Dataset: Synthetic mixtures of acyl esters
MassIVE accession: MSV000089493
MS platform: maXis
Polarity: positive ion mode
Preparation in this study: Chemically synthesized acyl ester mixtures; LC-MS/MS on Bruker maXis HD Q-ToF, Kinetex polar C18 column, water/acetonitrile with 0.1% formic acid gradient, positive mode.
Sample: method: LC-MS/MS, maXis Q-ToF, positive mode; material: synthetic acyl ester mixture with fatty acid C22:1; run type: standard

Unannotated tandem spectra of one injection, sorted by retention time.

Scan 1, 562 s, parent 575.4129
575.4122 100
239.0888 3

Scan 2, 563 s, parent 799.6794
799.6796 100
797.6716 5
644.5696 4
643.5673 3
615.5252 9
602.5224 4
601.5201 5
461.3632 6

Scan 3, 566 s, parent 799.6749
799.6764 100
643.5643 5
615.5275 5
602.5265 5
601.5243 9
461.3521 6
311.1436 4
255.1241 4

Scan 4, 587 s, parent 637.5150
637.5143 20
635.4327 4
634.4597 10
385.2909 4
384.2908 25
383.2911 100
299.1975 8

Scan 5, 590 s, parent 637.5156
637.5159 37
635.4291 5
635.3373 5
634.4480 15
384.2920 19
383.2924 100
299.2034 13

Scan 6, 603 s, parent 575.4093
575.4124 100
573.3990 4

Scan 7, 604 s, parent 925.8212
925.8230 100
923.8000 7
630.5496 6
629.5469 6
603.5182 3
602.5158 5
601.5178 12
305.2502 2
265.1444 2

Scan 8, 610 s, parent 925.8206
925.8202 100
923.8062 4
631.5596 1
630.5519 4
629.5517 12
627.5385 2
603.5284 2
602.5191 6
601.5152 11
347.2910 2

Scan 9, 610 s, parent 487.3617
487.3605 100
485.3480 3

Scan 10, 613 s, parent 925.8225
925.8211 100
923.8003 7
922.7753 1
630.5485 6
629.5475 12
627.5283 1
602.5201 6
601.5138 15
347.2936 2
305.2465 2

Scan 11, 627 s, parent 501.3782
501.3767 100
253.1481 5

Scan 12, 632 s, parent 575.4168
575.4141 100
573.4046 6

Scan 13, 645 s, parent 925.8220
925.8232 100
923.7972 3
630.5602 5
629.5489 11
627.5289 4
603.5233 2
602.5168 3
601.5199 14
347.3000 3
319.2538 2

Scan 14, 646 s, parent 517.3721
517.3694 100
515.4393 5
515.3551 9
461.2538 5

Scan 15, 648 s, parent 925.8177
925.8210 100
923.8098 4
630.5481 6
629.5507 14
628.5518 1
627.5382 4
602.5248 6
601.5201 12

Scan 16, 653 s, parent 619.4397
619.4388 100
617.4159 8
282.2750 5
277.1096 4

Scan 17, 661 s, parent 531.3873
531.3875 100
529.4256 4
529.3826 3
529.2882 3
197.0766 3

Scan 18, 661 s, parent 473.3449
473.3472 100
471.3044 10

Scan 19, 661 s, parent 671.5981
671.5975 100
669.6001 16
669.3593 5
668.6016 10
367.2077 5
330.2741 15
295.1529 7
237.1089 8
209.0759 5
195.0995 10

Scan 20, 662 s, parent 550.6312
550.6294 100
548.3884 3
547.3886 4
423.2022 3
298.3431 3
295.1138 3
249.1080 2
223.0944 2
209.0755 3
181.0818 2

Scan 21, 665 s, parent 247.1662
189.1127 11
168.9985 6
167.9937 27
165.1120 31
149.0891 15
148.0860 100
